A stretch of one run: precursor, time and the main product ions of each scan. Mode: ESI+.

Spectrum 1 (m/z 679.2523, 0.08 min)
strong (>30%): 365.135 337.104
medium (5-30%): 366.139 338.108
weak (<5%): 367.139 485.077 391.085

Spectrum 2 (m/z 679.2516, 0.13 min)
strong (>30%): 365.135 337.104
medium (5-30%): 366.137 338.108
weak (<5%): 339.108

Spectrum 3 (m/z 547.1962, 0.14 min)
strong (>30%): 337.104
medium (5-30%): 338.109 233.078
weak (<5%): 234.080

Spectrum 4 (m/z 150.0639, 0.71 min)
strong (>30%): 105.035 95.050
medium (5-30%): 77.039 106.039
weak (<5%): 96.052 150.061

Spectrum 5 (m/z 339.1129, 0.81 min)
strong (>30%): 337.107 105.034
medium (5-30%): 163.076 339.113 84.081 129.101 206.094

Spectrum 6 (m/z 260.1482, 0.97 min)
strong (>30%): 171.087 180.092 217.076
medium (5-30%): 199.066 118.048 144.063 162.081 127.053 125.097 235.086 151.071 173.049
weak (<5%): 143.109 191.061 181.057 218.081 135.058 109.044 127.006 159.035 177.045 145.019 147.034 141.024 115.009 155.041 163.028 181.092 107.089 153.073

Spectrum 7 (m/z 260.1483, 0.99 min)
strong (>30%): 171.088 217.076 180.093
medium (5-30%): 144.064 199.064 118.047 127.052 125.097 162.082 235.088 151.072 173.049
weak (<5%): 218.080 107.087 191.060 155.038 143.110 159.034 181.055 147.034 177.047 145.020 105.035 172.093 141.024 153.072 165.042 163.029 115.007

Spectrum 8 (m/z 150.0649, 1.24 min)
strong (>30%): 105.036
medium (5-30%): 95.051 77.040 106.042
weak (<5%): 78.044 107.025 95.028

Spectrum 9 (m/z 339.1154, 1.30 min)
strong (>30%): 337.108 129.104
medium (5-30%): 105.035 156.104 201.124 239.153 240.136 86.099 163.075 84.083 141.103 183.109
weak (<5%): 163.029 139.086 130.106 215.029 84.047

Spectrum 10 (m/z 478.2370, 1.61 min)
strong (>30%): 217.121
medium (5-30%): 120.083 297.112 218.122 70.067 139.041 262.122 172.080 234.125 255.105 199.111 189.104 203.084
weak (<5%): 175.087 121.083 219.125 245.096 407.070 246.099 178.056 227.102 228.066 298.115 314.142 105.037

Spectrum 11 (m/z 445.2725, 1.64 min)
strong (>30%): 263.110 86.099 199.184 166.056 199.110
medium (5-30%): 219.101 148.063 157.137 227.178 233.082 70.068 130.051 200.186 264.113 185.130 245.118 172.087
weak (<5%): 87.102 332.187 337.108 167.058 105.035 200.117 220.104 173.138 298.214 234.083 201.093 228.182 215.025 257.075 265.102

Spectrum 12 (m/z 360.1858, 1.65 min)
strong (>30%): 163.078 105.035
medium (5-30%): 181.052 164.083 106.041 186.117 200.131 309.185
weak (<5%): 149.064 139.044

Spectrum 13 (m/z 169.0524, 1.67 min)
strong (>30%): 111.010 141.057
medium (5-30%): 126.034 84.962 69.001 112.012 169.050 98.035
weak (<5%): 109.029

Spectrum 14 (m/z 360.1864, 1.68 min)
strong (>30%): 163.078 105.035
medium (5-30%): 181.051 200.132 186.117 106.039 164.083
weak (<5%): 218.142 307.173

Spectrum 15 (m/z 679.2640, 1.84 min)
strong (>30%): 365.142 337.110
medium (5-30%): 366.145 338.112
weak (<5%): 367.149 337.054

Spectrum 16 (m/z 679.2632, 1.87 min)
strong (>30%): 365.142 337.110
medium (5-30%): 366.147 338.113
weak (<5%): 367.148 467.191

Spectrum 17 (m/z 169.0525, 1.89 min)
strong (>30%): 111.010 141.057 126.034
medium (5-30%): 69.000 84.962 124.017
weak (<5%): 81.037 98.036 112.013 142.061 109.032 108.023 125.025 127.038

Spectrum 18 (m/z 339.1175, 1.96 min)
strong (>30%): 337.112 105.036
medium (5-30%): 163.079 215.028 197.132 179.004 129.105
weak (<5%): 201.129

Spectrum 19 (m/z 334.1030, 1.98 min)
strong (>30%): 149.062
medium (5-30%): 105.036 150.066

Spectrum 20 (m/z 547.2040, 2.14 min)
strong (>30%): 337.111
medium (5-30%): 338.114 233.084
weak (<5%): 229.161 339.114 285.175

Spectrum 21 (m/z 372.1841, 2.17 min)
strong (>30%): 197.132 148.063 86.100 130.053 84.047
medium (5-30%): 102.058 149.064 198.134 129.069 152.110
weak (<5%): 225.128

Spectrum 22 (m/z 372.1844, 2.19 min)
strong (>30%): 197.133 86.099 148.064 84.047 130.053 102.058
medium (5-30%): 149.063 198.134 141.069 113.072 152.109 225.127
weak (<5%): 129.070 150.068 105.035 261.157 131.054 87.102 85.050

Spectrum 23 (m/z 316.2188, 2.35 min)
strong (>30%): 149.063 105.036
medium (5-30%): 102.094 150.067 123.120
weak (<5%): 259.120 316.219 115.042 106.040 128.110

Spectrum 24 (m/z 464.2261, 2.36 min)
strong (>30%): 207.117
medium (5-30%): 196.066 120.084 235.113 213.091 171.083 230.120 162.094 116.073 195.081 197.068 262.122 208.119 212.106 349.155
weak (<5%): 285.070 388.163 87.059 236.115 144.084 350.146 235.154 121.085 263.126 265.163 261.123

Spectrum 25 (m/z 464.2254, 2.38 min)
strong (>30%): 207.118 196.066
medium (5-30%): 120.083 213.092 171.079 235.112 162.097 195.079 116.073 230.117 208.119 350.140 127.042 262.123 87.059 125.075 215.026
weak (<5%): 283.174 245.098 217.104 197.070 121.086 149.062 285.068 236.114 233.081 234.130

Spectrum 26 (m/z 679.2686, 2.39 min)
strong (>30%): 365.145 337.112
medium (5-30%): 366.147 338.118
weak (<5%): 367.148 339.118

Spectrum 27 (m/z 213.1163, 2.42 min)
strong (>30%): 105.037 167.075 149.064
medium (5-30%): 107.053 95.053 123.046 77.042 163.078 84.963 103.058 151.045 106.040 91.058 105.072 168.079 154.064 150.069 120.062 133.067
weak (<5%): 135.083

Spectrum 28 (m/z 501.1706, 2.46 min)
strong (>30%): 501.170
medium (5-30%): 185.085
weak (<5%): 153.060 403.098 317.091 268.075 186.086 313.066 207.069 187.091 219.025 259.073 170.062 223.062 471.135 154.063 169.052 301.094 237.032 177.013 279.048 197.089 232.067 206.059 499.166 445.112 331.074 351.111 143.009 301.064 167.075 261.036 125.062 351.067 333.067 343.081

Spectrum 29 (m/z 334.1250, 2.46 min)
strong (>30%): 149.064
medium (5-30%): 105.037 150.067
weak (<5%): 84.047 106.040 158.015 299.104 288.094 256.095 102.059 287.063 86.097

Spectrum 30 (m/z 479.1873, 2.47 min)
strong (>30%): 209.086 185.086 197.085 194.062 227.097 167.074 263.098 251.132
medium (5-30%): 178.068 281.110 195.068 153.058 251.098 235.103 170.061 198.089 182.062 181.091 221.086 210.089 115.041 223.102 133.052 97.031 152.051 166.067 154.068 236.075 85.031 186.087 191.073 184.079 183.069 228.101 87.045 220.080

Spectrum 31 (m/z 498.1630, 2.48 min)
strong (>30%): 185.086
medium (5-30%): 153.059 209.086 186.089 154.065 197.086 194.061
weak (<5%): 227.095 170.062 403.102 263.098 268.078 115.042 167.075 133.053 259.070 281.108 97.032 251.097 177.010 223.063 125.062 317.092

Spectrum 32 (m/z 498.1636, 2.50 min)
strong (>30%): 185.085
medium (5-30%): 153.059 209.087 227.097 186.089 154.066 197.085 115.041 194.061 170.061 403.101 268.077 133.053
weak (<5%): 251.099 259.071 263.098 281.108 167.074 125.063 313.066 317.095 195.069 177.011 237.033 301.071 87.047 97.031 445.111

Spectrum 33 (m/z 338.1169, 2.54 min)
strong (>30%): 338.115 110.075 180.081 181.088
medium (5-30%): 105.036 150.068 86.101

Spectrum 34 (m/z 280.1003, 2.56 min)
strong (>30%): 124.090 204.049 108.048 156.016 92.053
medium (5-30%): 213.119 186.038 125.093 122.075 205.051 110.063
weak (<5%): 95.064 157.018 125.075 109.051 93.058 214.122 280.101 123.082 120.059 206.046 158.013

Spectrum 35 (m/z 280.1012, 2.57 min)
strong (>30%): 124.090 204.049 108.047 156.016 92.053
medium (5-30%): 213.119 186.038 125.093 122.075 205.051 95.063
weak (<5%): 110.063 109.051 125.075 157.019 123.082 93.057 214.121 120.058 280.101 107.063 206.047

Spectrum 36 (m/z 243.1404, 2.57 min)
strong (>30%): 84.047 86.100 132.105
medium (5-30%): 197.134 241.148 95.054
weak (<5%): 172.140 87.104 129.070 99.048 85.053 198.137 126.132

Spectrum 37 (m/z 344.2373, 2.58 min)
strong (>30%): 105.037 163.080 89.063 133.090
medium (5-30%): 177.117 327.212 164.083 328.219 239.152 106.039
weak (<5%): 153.059 230.151 185.085 134.096 184.175 215.029 87.048 270.179 285.070 84.083 157.995 107.072 287.082 131.085

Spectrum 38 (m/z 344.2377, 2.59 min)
strong (>30%): 105.037 163.080 89.063 133.090
medium (5-30%): 328.217 177.116 106.041 164.082 90.065 327.211
weak (<5%): 134.093 283.181 107.073 239.157 87.049 215.027 215.065 165.086 166.125 217.080

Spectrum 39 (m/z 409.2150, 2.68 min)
strong (>30%): 409.214 391.205
medium (5-30%): 407.198 392.205 230.144 323.211 164.115 276.151
weak (<5%): 212.131 278.168 149.064 197.016 393.216 84.084 215.028 241.148

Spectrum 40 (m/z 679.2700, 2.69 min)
strong (>30%): 365.147 337.113
medium (5-30%): 366.150 338.116
weak (<5%): 367.157

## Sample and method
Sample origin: Homo sapiens
Acquired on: maXis
Study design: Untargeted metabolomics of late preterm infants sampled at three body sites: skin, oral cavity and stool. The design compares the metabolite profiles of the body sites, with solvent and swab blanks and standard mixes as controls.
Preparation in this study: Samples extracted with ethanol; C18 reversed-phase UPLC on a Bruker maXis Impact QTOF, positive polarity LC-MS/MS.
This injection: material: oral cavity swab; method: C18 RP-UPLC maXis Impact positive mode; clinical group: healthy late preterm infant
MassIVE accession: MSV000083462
